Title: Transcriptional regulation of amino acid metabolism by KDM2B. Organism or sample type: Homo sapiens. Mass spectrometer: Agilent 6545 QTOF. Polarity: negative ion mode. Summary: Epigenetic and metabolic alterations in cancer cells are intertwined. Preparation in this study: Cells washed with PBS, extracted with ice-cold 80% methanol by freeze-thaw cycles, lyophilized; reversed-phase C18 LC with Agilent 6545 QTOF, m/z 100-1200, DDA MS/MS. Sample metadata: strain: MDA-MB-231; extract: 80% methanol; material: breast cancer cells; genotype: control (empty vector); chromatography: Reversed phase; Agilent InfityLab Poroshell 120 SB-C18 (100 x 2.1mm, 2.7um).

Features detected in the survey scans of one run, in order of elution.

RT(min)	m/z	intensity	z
15.12	539.0147	4.6e4	-
15.12	622.9940	4.0e4	-
15.12	287.0394	3.7e4	-
15.13	215.1649	2.6e5	1
15.13	285.2071	1.3e5	1
15.13	535.0025	5.1e4	-
15.13	495.0285	4.5e4	-
15.13	617.0041	4.0e4	-
15.14	343.2130	2.4e5	1
15.14	498.2908	1.6e5	1
15.14	715.0412	6.7e4	-
15.14	563.0337	6.2e4	-
15.14	593.0255	5.5e4	-
15.14	557.0242	5.3e4	-
15.14	584.9985	4.9e4	-
15.14	729.0564	3.6e4	-
15.15	269.1310	2.6e5	1
15.15	733.0288	5.8e4	1
15.15	545.0057	5.4e4	-
15.15	687.0058	5.2e4	-
15.15	497.0248	4.9e4	-
15.15	635.0153	4.6e4	-
15.15	719.0131	4.5e4	-
15.15	729.0183	4.2e4	-
15.15	695.0339	4.2e4	-
15.15	371.0149	4.1e4	-
15.15	413.0046	3.9e4	-
15.16	233.1547	3.2e5	1
15.16	243.1964	1.0e5	1
15.16	315.2538	8.7e4	-
15.16	747.0459	4.8e4	-
15.16	284.2229	4.3e4	-
15.18	435.0076	4.5e4	-
15.18	639.0280	3.6e4	-
15.18	493.0912	1.7e5	-
15.18	539.1133	7.9e4	-
15.18	533.0042	5.8e4	-
15.18	553.1296	5.1e4	-
15.18	526.0325	4.8e4	-
15.18	527.0331	4.7e4	-
15.18	649.0104	4.6e4	-
15.18	761.0245	3.6e4	-
15.19	461.0797	1.8e5	1
15.19	538.1174	4.9e4	-
15.19	511.0209	4.5e4	-
15.20	535.0198	5.2e4	-
15.20	629.0252	4.3e4	-
15.21	447.0856	1.4e5	1
15.21	525.0297	1.2e5	-
15.21	500.9992	4.9e4	-
15.21	494.0949	4.7e4	-
15.21	457.0106	4.1e4	-
15.22	331.2489	4.2e4	-
15.22	775.0397	3.8e4	-
15.23	565.0119	6.6e4	-
15.23	321.2104	6.4e4	-
15.23	469.0289	6.2e4	-
15.23	647.0126	5.8e4	-
15.23	547.0026	5.8e4	-
15.23	765.0358	5.3e4	-
15.23	595.0415	4.8e4	-
15.23	451.0382	4.7e4	-
15.23	589.0318	4.3e4	-
15.23	497.0056	4.0e4	-
15.23	278.0514	3.7e4	-
15.24	215.0416	6.6e4	-
15.24	286.9967	4.7e4	-
15.24	577.0122	4.4e4	-
15.26	311.2233	9.6e4	1
15.27	589.0113	4.8e4	-
15.27	617.0037	4.7e4	-
15.27	575.0154	4.7e4	-
15.27	681.0166	3.9e4	-
15.27	621.0376	3.7e4	-
15.27	241.1810	3.6e4	-
15.28	283.1916	7.2e4	-
15.28	340.1876	6.4e4	-
15.28	243.1600	4.4e4	-
15.28	475.0211	4.3e4	-
15.28	603.0286	3.7e4	-
15.29	461.0053	4.3e4	-
15.29	779.0529	3.7e4	-
15.30	563.0143	6.7e4	-
15.30	615.0061	6.4e4	-
15.30	547.0207	4.5e4	-
15.30	541.0123	4.5e4	1
15.31	539.0143	5.1e4	-
15.31	499.0012	4.6e4	-
15.31	493.0108	4.6e4	-
15.31	559.0218	4.5e4	-
15.31	418.9962	3.9e4	-
15.32	355.1954	9.3e4	-
15.32	503.0144	4.9e4	-
15.32	451.0020	4.7e4	-
15.32	247.1700	4.3e4	-
15.32	533.0044	4.2e4	-
15.32	679.0213	4.1e4	-
15.34	327.2176	4.6e4	-
15.34	571.0216	4.4e4	-
15.35	419.0324	4.5e4	-
